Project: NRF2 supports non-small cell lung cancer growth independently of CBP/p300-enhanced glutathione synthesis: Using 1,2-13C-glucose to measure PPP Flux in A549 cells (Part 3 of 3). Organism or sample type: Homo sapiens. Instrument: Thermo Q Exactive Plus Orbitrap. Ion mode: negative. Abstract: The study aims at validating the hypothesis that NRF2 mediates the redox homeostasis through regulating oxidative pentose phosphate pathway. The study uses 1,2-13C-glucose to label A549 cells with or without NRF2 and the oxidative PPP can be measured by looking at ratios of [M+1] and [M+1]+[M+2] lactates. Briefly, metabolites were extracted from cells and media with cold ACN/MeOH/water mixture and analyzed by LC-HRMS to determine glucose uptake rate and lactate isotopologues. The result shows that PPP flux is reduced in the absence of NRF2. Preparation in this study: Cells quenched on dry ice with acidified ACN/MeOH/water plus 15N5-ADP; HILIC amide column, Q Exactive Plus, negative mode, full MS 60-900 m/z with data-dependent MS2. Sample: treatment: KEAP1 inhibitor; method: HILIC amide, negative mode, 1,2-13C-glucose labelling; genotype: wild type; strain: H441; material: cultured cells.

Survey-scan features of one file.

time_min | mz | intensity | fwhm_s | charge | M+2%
4.24 | 194.963 | 2.2e6 | 2 | - | -
4.24 | 420.118 | 1.5e6 | 1 | - | -
4.24 | 138.039 | 1.5e6 | 2 | - | -
4.24 | 385.990 | 1.1e6 | 1 | - | -
4.24 | 212.979 | 1.1e6 | 2 | - | -
4.24 | 116.933 | 1.0e6 | 2 | - | -
4.24 | 422.125 | 8.7e5 | 1 | - | -
4.24 | 366.072 | 7.7e5 | 1 | - | -
4.24 | 251.014 | 7.4e5 | 1 | - | -
4.24 | 120.011 | 6.7e5 | 2 | - | -
4.24 | 424.132 | 5.9e5 | 1 | - | -
4.24 | 119.975 | 5.5e5 | 1 | - | -
4.24 | 65.957 | 5.4e5 | 2 | - | -
4.24 | 290.088 | 5.3e5 | 2 | - | -
4.24 | 240.012 | 5.1e5 | 1 | - | -
4.24 | 471.148 | 4.7e5 | 1 | - | -
4.24 | 270.983 | 4.6e5 | 1 | - | -
4.24 | 269.042 | 4.2e5 | 1 | - | -
4.24 | 201.124 | 4.2e5 | 1 | - | -
4.24 | 444.148 | 3.5e5 | 1 | - | -
4.24 | 343.981 | 3.2e5 | 1 | - | -
4.24 | 217.003 | 3.1e5 | 3 | - | -
4.24 | 196.959 | 2.9e5 | 1 | - | -
4.24 | 374.095 | 2.7e5 | 1 | - | -
4.24 | 105.018 | 2.7e5 | 2 | - | -
4.25 | 61.017 | 3.8e6 | 1 | - | -
4.25 | 370.016 | 2.5e6 | 1 | - | -
4.25 | 192.989 | 1.1e6 | 1 | - | -
4.25 | 220.026 | 9.1e5 | 1 | - | -
4.25 | 222.033 | 4.3e5 | 1 | - | -
4.25 | 372.011 | 3.7e5 | 1 | - | -
4.25 | 61.987 | 2.8e5 | 3 | - | -
4.25 | 135.970 | 2.7e5 | 2 | - | -
4.25 | 119.016 | 2.5e6 | 3 | - | -
4.25 | 321.017 | 2.4e6 | 1 | - | -
4.25 | 219.042 | 1.8e6 | 1 | - | -
4.25 | 258.003 | 1.4e6 | 1 | - | -
4.25 | 145.964 | 1.2e6 | 1 | - | -
4.25 | 179.037 | 9.8e5 | 4 | - | -
4.25 | 221.030 | 7.7e5 | 1 | - | -
4.25 | 203.017 | 7.6e5 | 1 | - | -
4.25 | 369.996 | 7.6e5 | 1 | - | -
4.25 | 131.949 | 7.1e5 | 1 | - | -
4.25 | 307.002 | 4.5e5 | 1 | - | -
4.25 | 355.980 | 4.3e5 | 1 | - | -
4.25 | 354.022 | 4.9e6 | 1 | - | -
4.25 | 272.019 | 3.8e6 | 1 | 1 | -
4.25 | 436.025 | 3.7e6 | 1 | - | -
4.25 | 320.997 | 2.3e6 | 2 | - | -
4.25 | 422.009 | 1.8e6 | 1 | - | -
4.25 | 90.046 | 1.6e6 | 1 | - | -
4.25 | 504.013 | 1.1e6 | 1 | - | -
4.25 | 388.985 | 9.4e5 | 2 | - | -
4.25 | 306.981 | 9.2e5 | 1 | - | -
4.25 | 206.010 | 2.9e5 | 1 | - | -
4.26 | 403.000 | 2.3e6 | 2 | 1 | -
4.26 | 518.028 | 2.0e6 | 1 | - | -
4.26 | 485.003 | 1.9e6 | 3 | - | -
4.26 | 470.988 | 1.1e6 | 2 | - | -
4.26 | 600.031 | 1.1e6 | 1 | - | -
4.26 | 552.991 | 6.8e5 | 2 | - | -
4.26 | 682.035 | 5.5e5 | 1 | - | -
4.26 | 465.051 | 3.7e5 | 1 | - | -
4.26 | 217.032 | 2.2e6 | 3 | 1 | -
4.26 | 171.027 | 8.1e5 | 7 | - | -
4.27 | 194.988 | 2.2e6 | 11 | - | -
4.27 | 158.033 | 1.3e6 | 2 | - | -
4.27 | 567.006 | 1.3e6 | 3 | - | -
4.27 | 322.041 | 8.9e5 | 2 | - | -
4.27 | 109.985 | 4.3e5 | 2 | - | -
4.27 | 299.036 | 4.2e5 | 1 | - | -
4.27 | 196.058 | 3.5e5 | 2 | - | -
4.27 | 252.046 | 5.0e6 | 2 | - | -
4.27 | 141.069 | 3.1e6 | 3 | - | -
4.27 | 566.043 | 1.7e6 | 2 | - | -
4.27 | 238.031 | 9.0e5 | 2 | - | -
4.27 | 649.010 | 8.5e5 | 2 | - | -
4.27 | 262.976 | 6.8e5 | 5 | - | -
4.27 | 305.000 | 5.0e5 | 3 | - | -
4.27 | 144.024 | 4.0e5 | 4 | - | -
4.28 | 156.027 | 4.1e6 | 3 | - | -
4.28 | 662.062 | 3.1e6 | 2 | 1 | 30
4.28 | 402.037 | 2.9e6 | 2 | 1 | -
4.28 | 484.040 | 2.3e6 | 2 | 1 | -
4.28 | 254.053 | 1.3e6 | 2 | - | -
4.28 | 648.047 | 1.2e6 | 2 | - | -
4.28 | 344.979 | 1.1e6 | 6 | - | -
4.28 | 730.050 | 8.9e5 | 2 | - | -
4.28 | 486.047 | 8.0e5 | 2 | - | -
4.28 | 201.076 | 7.9e5 | 2 | - | -
4.28 | 508.985 | 6.5e5 | 5 | - | -
4.28 | 540.066 | 6.2e5 | 2 | - | -
4.28 | 198.038 | 6.1e5 | 3 | - | -
4.28 | 305.191 | 6.0e5 | 3 | - | -
4.28 | 568.050 | 5.0e5 | 2 | - | -
4.28 | 363.077 | 4.2e5 | 1 | - | -
4.28 | 527.082 | 4.1e5 | 1 | - | -
4.28 | 306.019 | 4.0e5 | 2 | - | -
4.28 | 731.014 | 4.0e5 | 3 | - | -
4.28 | 418.059 | 3.4e6 | 2 | 1 | -
4.28 | 320.034 | 2.5e6 | 2 | 1 | -
4.28 | 687.008 | 1.7e6 | 11 | 1 | -
4.28 | 744.066 | 1.3e6 | 2 | - | -
4.28 | 199.069 | 1.3e6 | 2 | - | -
4.28 | 141.005 | 1.1e6 | 12 | - | -
4.28 | 141.004 | 1.0e6 | 3 | - | -
4.28 | 404.044 | 9.6e5 | 2 | - | -
4.28 | 426.982 | 7.8e5 | 4 | - | -
4.28 | 362.982 | 7.1e5 | 2 | - | -
4.28 | 746.072 | 5.8e5 | 2 | - | -
4.28 | 118.968 | 5.7e5 | 2 | - | -
4.28 | 703.028 | 5.6e5 | 2 | - | -
4.28 | 445.079 | 5.4e5 | 1 | - | -
4.28 | 248.966 | 3.6e5 | 2 | - | -
4.28 | 155.032 | 3.6e5 | 2 | - | -
4.28 | 130.050 | 2.9e6 | 4 | - | -
4.28 | 375.015 | 1.5e6 | 14 | - | -
4.28 | 304.853 | 1.1e6 | 4 | - | -
4.28 | 82.002 | 8.1e5 | 6 | - | -
4.28 | 68.781 | 7.6e5 | 6 | - | -
4.28 | 590.989 | 7.1e5 | 5 | - | -
4.29 | 141.008 | 2.3e6 | 3 | - | -
4.29 | 458.062 | 5.3e5 | 3 | - | -
4.29 | 443.002 | 3.2e5 | 4 | - | -
4.29 | 372.778 | 3.2e5 | 3 | - | -
4.29 | 141.010 | 5.1e6 | 3 | - | -
4.29 | 458.076 | 1.3e6 | 2 | - | -
4.29 | 79.449 | 4.8e5 | 3 | - | -
4.30 | 294.069 | 1.4e6 | 2 | - | -
4.30 | 130.061 | 1.3e6 | 2 | - | -
4.30 | 540.079 | 1.1e6 | 2 | - | -
4.30 | 116.971 | 1.1e6 | 15 | - | -
4.30 | 376.060 | 9.6e5 | 4 | - | -
4.30 | 141.027 | 9.6e5 | 4 | - | -
4.30 | 622.081 | 5.4e5 | 2 | - | -
4.30 | 71.013 | 3.3e5 | 4 | - | -
4.30 | 212.054 | 2.8e6 | 4 | - | -
4.30 | 376.072 | 1.6e6 | 2 | - | -
4.30 | 293.012 | 1.3e6 | 13 | - | -
4.30 | 294.057 | 7.2e5 | 5 | - | -
4.30 | 198.049 | 7.0e5 | 2 | - | -
4.31 | 305.005 | 1.8e6 | 18 | - | -
4.31 | 239.077 | 1.0e6 | 2 | - | -
4.31 | 524.004 | 8.7e5 | 12 | - | -
4.31 | 769.010 | 5.6e5 | 7 | - | -
4.31 | 95.981 | 5.2e5 | 6 | - | -
4.31 | 68.780 | 4.1e5 | 5 | - | -
4.31 | 70.338 | 2.4e6 | 17 | - | -
4.31 | 798.045 | 1.4e6 | 10 | - | -
4.31 | 79.450 | 1.0e6 | 5 | - | -
4.31 | 879.044 | 9.2e5 | 8 | - | -
4.31 | 173.033 | 4.0e5 | 4 | - | -
4.32 | 471.034 | 5.1e6 | 17 | - | -
4.32 | 605.005 | 3.6e6 | 8 | 1 | -
4.32 | 141.000 | 6.4e5 | 12 | - | -
4.32 | 206.004 | 3.3e5 | 3 | - | -
4.32 | 137.759 | 2.7e5 | 2 | - | -
4.32 | 292.011 | 5.2e6 | 17 | - | -
4.32 | 442.002 | 1.1e6 | 6 | - | -
4.32 | 127.047 | 1.0e6 | 4 | - | -
4.32 | 280.979 | 4.5e5 | 3 | - | -
4.32 | 113.023 | 3.4e5 | 2 | - | -
4.32 | 370.011 | 5.3e5 | 2 | - | -
4.32 | 551.452 | 4.0e5 | 6 | - | -
4.33 | 621.025 | 7.7e5 | 7 | - | -
4.33 | 70.450 | 4.7e5 | 7 | - | -
4.33 | 155.031 | 4.1e5 | 4 | - | -
4.33 | 166.995 | 4.3e6 | 2 | - | -
4.33 | 248.999 | 4.0e6 | 2 | - | -
4.33 | 413.005 | 2.2e6 | 2 | - | -
4.33 | 577.011 | 1.5e6 | 2 | - | -
4.33 | 101.023 | 1.1e6 | 2 | - | -
4.33 | 387.273 | 1.1e6 | 8 | - | -
4.33 | 469.358 | 5.8e5 | 10 | - | -
4.33 | 291.169 | 3.1e5 | 7 | - | -
4.34 | 145.013 | 2.1e6 | 2 | - | -
4.34 | 495.009 | 1.7e6 | 2 | - | -
4.34 | 539.021 | 1.6e6 | 12 | - | -
4.34 | 129.004 | 1.6e6 | 12 | - | -
4.34 | 659.015 | 9.2e5 | 2 | - | -
4.34 | 398.990 | 7.7e5 | 1 | - | -
4.34 | 61.338 | 7.5e5 | 12 | - | -
4.34 | 784.030 | 5.5e5 | 5 | - | -
4.34 | 741.018 | 5.2e5 | 1 | - | -
4.34 | 316.987 | 5.2e5 | 1 | - | -
4.34 | 61.227 | 4.9e6 | 13 | - | -
4.34 | 620.023 | 3.1e6 | 12 | - | -
4.34 | 331.002 | 2.9e6 | 2 | - | -
4.34 | 79.450 | 1.1e6 | 2 | - | -
4.34 | 76.256 | 7.3e5 | 18 | - | -
4.34 | 70.337 | 7.0e5 | 17 | - | -
4.34 | 95.980 | 6.9e5 | 8 | - | -
4.34 | 468.704 | 6.6e5 | 7 | - | -
4.34 | 288.008 | 4.2e5 | 3 | - | -
4.35 | 141.068 | 1.7e6 | 1 | - | -
4.35 | 61.226 | 1.2e6 | 13 | - | -
4.35 | 96.757 | 7.2e5 | 17 | - | -
4.35 | 222.913 | 6.3e5 | 8 | - | -
4.35 | 362.982 | 5.1e5 | 2 | - | -
4.35 | 703.029 | 4.4e5 | 8 | - | -
4.35 | 172.957 | 3.3e5 | 3 | - | -
4.35 | 79.562 | 2.8e5 | 3 | - | -
4.35 | 141.023 | 2.7e6 | 24 | - | -
4.35 | 210.007 | 1.4e6 | 13 | - | -
4.35 | 386.784 | 9.5e5 | 3 | - | -
4.35 | 799.047 | 5.1e5 | 3 | - | -
4.35 | 117.258 | 4.9e5 | 16 | - | -
4.35 | 550.620 | 4.0e5 | 3 | - | -
4.35 | 142.075 | 3.4e5 | 4 | - | -
4.36 | 117.018 | 1.4e6 | 2 | - | -
4.36 | 610.070 | 5.5e5 | 5 | - | -
4.36 | 364.060 | 1.5e6 | 4 | - | -
4.36 | 528.067 | 8.0e5 | 5 | - | -
4.36 | 126.996 | 6.4e5 | 4 | - | -
4.36 | 221.004 | 5.0e5 | 2 | - | -
4.37 | 118.050 | 3.8e6 | 4 | - | -
4.37 | 783.026 | 2.1e6 | 12 | - | -
4.37 | 141.025 | 2.0e6 | 8 | - | -
4.37 | 446.063 | 1.5e6 | 3 | - | -
4.37 | 186.038 | 1.2e6 | 4 | - | -
4.37 | 468.995 | 1.0e6 | 16 | - | -
4.37 | 127.046 | 9.2e5 | 4 | - | -
4.37 | 554.040 | 7.1e5 | 12 | - | -
4.37 | 68.781 | 6.9e5 | 4 | - | -
4.37 | 376.061 | 3.3e5 | 2 | - | -
4.37 | 390.034 | 7.8e5 | 12 | - | -
4.37 | 633.008 | 5.2e5 | 6 | - | -
4.37 | 444.985 | 4.3e5 | 8 | - | -
4.38 | 282.057 | 1.7e6 | 4 | - | -
4.38 | 158.938 | 7.2e5 | 8 | - | -
4.38 | 305.195 | 1.2e6 | 5 | - | -
4.38 | 70.450 | 4.3e5 | 1 | - | -
4.39 | 127.006 | 8.2e5 | 3 | - | -
4.39 | 223.127 | 7.0e5 | 9 | - | -
4.39 | 280.979 | 4.4e5 | 4 | - | -
4.39 | 580.059 | 3.6e6 | 2 | 1 | -
4.39 | 252.046 | 2.6e6 | 2 | - | -
4.39 | 662.063 | 2.0e6 | 2 | - | -
4.39 | 744.065 | 8.2e5 | 2 | - | -
4.39 | 508.985 | 5.3e5 | 3 | - | -
4.39 | 432.047 | 5.2e5 | 2 | - | -
4.39 | 373.243 | 2.7e5 | 2 | - | -
4.40 | 472.037 | 7.6e5 | 7 | - | -
4.40 | 269.249 | 3.5e5 | 4 | - | -
4.40 | 128.003 | 4.7e6 | 19 | - | -
4.40 | 498.056 | 3.8e6 | 2 | 1 | -
4.40 | 284.991 | 9.2e5 | 2 | - | -
4.40 | 126.995 | 9.0e5 | 7 | - | -
4.40 | 74.023 | 4.3e6 | 3 | - | -
4.40 | 238.031 | 2.4e6 | 3 | - | -
4.40 | 142.011 | 1.3e6 | 2 | - | -
4.40 | 79.450 | 8.7e5 | 3 | - | -
4.40 | 306.019 | 7.9e5 | 4 | - | -
4.40 | 224.015 | 4.4e5 | 3 | - | -
4.40 | 341.110 | 3.8e5 | 2 | - | -
4.41 | 566.043 | 3.6e6 | 3 | 1 | -
4.41 | 648.047 | 2.8e6 | 2 | 1 | -
4.41 | 730.050 | 1.4e6 | 3 | - | -
4.41 | 89.042 | 8.7e5 | 2 | - | -
4.41 | 382.995 | 7.1e5 | 2 | - | -
4.41 | 115.003 | 7.1e5 | 2 | - | -
4.41 | 300.992 | 7.0e5 | 2 | - | -
4.41 | 784.029 | 5.1e5 | 3 | - | -
4.42 | 387.000 | 1.6e6 | 18 | - | -
4.42 | 348.065 | 1.3e6 | 1 | - | -
4.42 | 197.006 | 9.8e5 | 2 | - | -
4.42 | 222.912 | 7.3e5 | 7 | - | -
4.42 | 77.893 | 3.4e5 | 3 | - | -
4.42 | 184.058 | 2.3e6 | 2 | - | -
4.42 | 102.055 | 1.7e6 | 2 | - | -
4.42 | 304.851 | 1.2e6 | 6 | - | -
4.42 | 430.068 | 1.1e6 | 2 | - | -
4.42 | 386.781 | 1.0e6 | 5 | - | -
4.42 | 223.008 | 8.7e5 | 12 | - | -
4.42 | 142.242 | 3.8e5 | 3 | - | -
4.42 | 227.201 | 3.7e5 | 5 | - | -
4.42 | 550.613 | 3.7e5 | 3 | - | -
4.42 | 262.976 | 3.0e5 | 2 | - | -
4.43 | 126.953 | 8.8e5 | 4 | - | -
4.43 | 512.071 | 7.3e5 | 2 | - | -
4.43 | 266.062 | 6.1e5 | 2 | - | -
4.43 | 468.700 | 6.0e5 | 5 | - | -
4.43 | 594.076 | 4.5e5 | 1 | - | -
4.43 | 70.450 | 4.6e5 | 3 | - | -
4.43 | 386.993 | 6.9e5 | 3 | - | -
4.44 | 797.042 | 4.7e6 | 16 | - | -
4.44 | 387.006 | 1.3e6 | 3 | - | -
4.44 | 79.450 | 8.6e5 | 7 | - | -
4.44 | 68.781 | 6.3e5 | 2 | - | -
4.44 | 172.957 | 4.9e5 | 7 | - | -
4.44 | 370.011 | 4.3e5 | 4 | - | -
4.45 | 165.040 | 9.0e5 | 3 | - | -
4.45 | 114.935 | 8.4e5 | 4 | - | -
4.45 | 649.010 | 5.8e5 | 3 | - | -
4.45 | 277.995 | 5.7e5 | 8 | - | -
4.45 | 156.990 | 4.4e5 | 6 | - | -
4.45 | 124.000 | 5.0e6 | 24 | - | -
4.45 | 305.009 | 1.3e6 | 1 | - | -
4.45 | 166.043 | 1.2e6 | 6 | - | -
4.45 | 139.807 | 3.4e5 | 2 | - | -
4.46 | 308.031 | 7.5e5 | 7 | - | -
4.46 | 288.008 | 6.4e5 | 5 | - | -
4.46 | 155.031 | 3.8e5 | 4 | - | -
4.46 | 294.982 | 3.0e5 | 2 | - | -
4.46 | 196.994 | 5.5e5 | 6 | - | -
4.47 | 808.136 | 9.2e5 | 2 | - | -
4.47 | 62.459 | 3.4e5 | 1 | - | -
4.47 | 644.129 | 3.8e6 | 2 | 1 | -
4.47 | 726.132 | 2.4e6 | 2 | 1 | -
4.47 | 384.104 | 2.4e6 | 2 | - | -
4.47 | 380.105 | 2.3e6 | 2 | - | -
4.47 | 548.110 | 1.6e6 | 2 | - | -
4.47 | 630.113 | 1.4e6 | 2 | - | -
4.47 | 152.995 | 5.9e5 | 2 | - | -
4.47 | 130.050 | 3.2e5 | 2 | - | -
4.47 | 302.101 | 3.9e6 | 2 | 1 | -
4.47 | 127.046 | 1.0e6 | 4 | - | -
4.47 | 712.116 | 7.3e5 | 2 | - | -
4.47 | 633.007 | 4.6e5 | 4 | - | -
4.48 | 466.107 | 2.4e6 | 2 | 1 | -
4.48 | 387.053 | 1.4e6 | 4 | - | -
4.48 | 544.111 | 1.1e6 | 2 | - | -
4.48 | 284.087 | 1.0e6 | 2 | - | -
4.48 | 391.072 | 9.9e5 | 3 | - | -
4.48 | 469.358 | 5.6e5 | 7 | - | -
4.48 | 173.033 | 5.1e5 | 3 | - | -
4.48 | 462.109 | 1.6e6 | 2 | - | -
4.48 | 309.068 | 1.2e6 | 2 | - | -
4.48 | 305.196 | 1.1e6 | 6 | - | -
4.48 | 387.273 | 1.0e6 | 7 | - | -
4.48 | 223.008 | 9.6e5 | 12 | - | -
4.48 | 141.034 | 9.3e5 | 3 | - | -
4.48 | 61.338 | 6.2e5 | 3 | - | -
4.48 | 626.115 | 5.6e5 | 2 | - | -
4.48 | 129.055 | 4.1e5 | 5 | - | -
4.49 | 227.064 | 4.0e6 | 2 | 1 | -
4.49 | 145.061 | 3.4e6 | 2 | - | -
4.49 | 473.074 | 6.6e5 | 3 | - | -
4.49 | 283.264 | 5.6e5 | 5 | - | -
4.49 | 554.040 | 4.5e5 | 4 | - | -
4.49 | 291.168 | 2.7e5 | 5 | - | -
4.50 | 195.050 | 1.6e6 | 3 | - | -
4.50 | 223.128 | 7.1e5 | 7 | - | -
4.50 | 197.057 | 4.5e6 | 3 | - | -
4.50 | 196.054 | 8.8e5 | 3 | - | -
4.50 | 469.057 | 6.5e5 | 2 | - | -
4.50 | 99.005 | 7.5e5 | 6 | - | -
4.50 | 109.985 | 4.6e5 | 3 | - | -
4.50 | 275.032 | 4.1e5 | 1 | - | -
4.51 | 158.938 | 5.4e5 | 2 | - | -
4.51 | 118.968 | 4.3e5 | 3 | - | -
4.51 | 305.009 | 1.3e6 | 3 | - | -
4.51 | 253.050 | 5.4e5 | 2 | - | -
4.51 | 142.074 | 3.5e5 | 6 | - | -
4.52 | 279.061 | 6.0e5 | 3 | - | -
4.52 | 179.055 | 3.2e5 | 2 | - | -
4.52 | 61.227 | 4.0e6 | 4 | - | -
4.52 | 172.022 | 9.4e5 | 3 | - | -
4.52 | 68.781 | 5.2e5 | 5 | - | -
4.52 | 95.980 | 4.8e5 | 5 | - | -
4.52 | 784.029 | 4.7e5 | 2 | - | -
4.52 | 112.050 | 3.7e5 | 6 | - | -
4.52 | 144.023 | 3.5e5 | 5 | - | -
4.52 | 280.979 | 3.3e5 | 3 | - | -
4.53 | 305.042 | 1.4e6 | 2 | - | -
4.53 | 268.041 | 1.4e6 | 2 | - | -
4.53 | 304.850 | 1.1e6 | 4 | - | -
4.53 | 104.034 | 3.9e6 | 2 | - | -
4.53 | 386.778 | 9.3e5 | 4 | - | -
4.53 | 222.912 | 6.7e5 | 4 | - | -
4.53 | 703.028 | 3.4e5 | 3 | - | -
4.54 | 459.059 | 2.2e6 | 2 | - | -
4.54 | 126.995 | 8.5e5 | 2 | - | -
4.54 | 468.698 | 5.2e5 | 4 | - | -
4.54 | 445.043 | 4.2e5 | 3 | - | -
4.54 | 542.061 | 4.2e6 | 2 | - | -
4.54 | 624.064 | 2.8e6 | 2 | - | -
4.54 | 377.055 | 2.4e6 | 2 | - | -
4.54 | 295.052 | 1.9e6 | 4 | - | -
4.54 | 199.033 | 1.1e6 | 4 | - | -
4.54 | 706.068 | 9.5e5 | 1 | - | -
4.54 | 99.005 | 7.3e5 | 4 | - | -
4.54 | 610.049 | 6.0e5 | 2 | - | -
4.54 | 142.241 | 2.9e5 | 2 | - | -
4.54 | 297.280 | 2.9e5 | 2 | - | -
4.54 | 760.057 | 1.8e6 | 3 | 1 | -
4.54 | 446.042 | 1.4e6 | 1 | - | -
4.54 | 78.958 | 7.5e5 | 2 | - | -
4.54 | 66.228 | 3.3e5 | 2 | - | -
4.55 | 678.053 | 5.0e6 | 3 | 1 | -
4.55 | 664.037 | 1.4e6 | 3 | - | -
4.55 | 364.039 | 8.5e5 | 3 | - | -
4.55 | 669.082 | 5.3e5 | 1 | - | -
4.55 | 568.018 | 3.5e5 | 2 | - | -
4.55 | 282.036 | 1.6e6 | 3 | - | -
4.55 | 148.051 | 1.4e6 | 1 | - | -
4.55 | 478.049 | 7.8e5 | 3 | - | -
4.55 | 543.115 | 7.0e5 | 2 | - | -
4.55 | 482.094 | 5.5e5 | 1 | - | -
4.55 | 587.079 | 4.5e5 | 1 | - | -
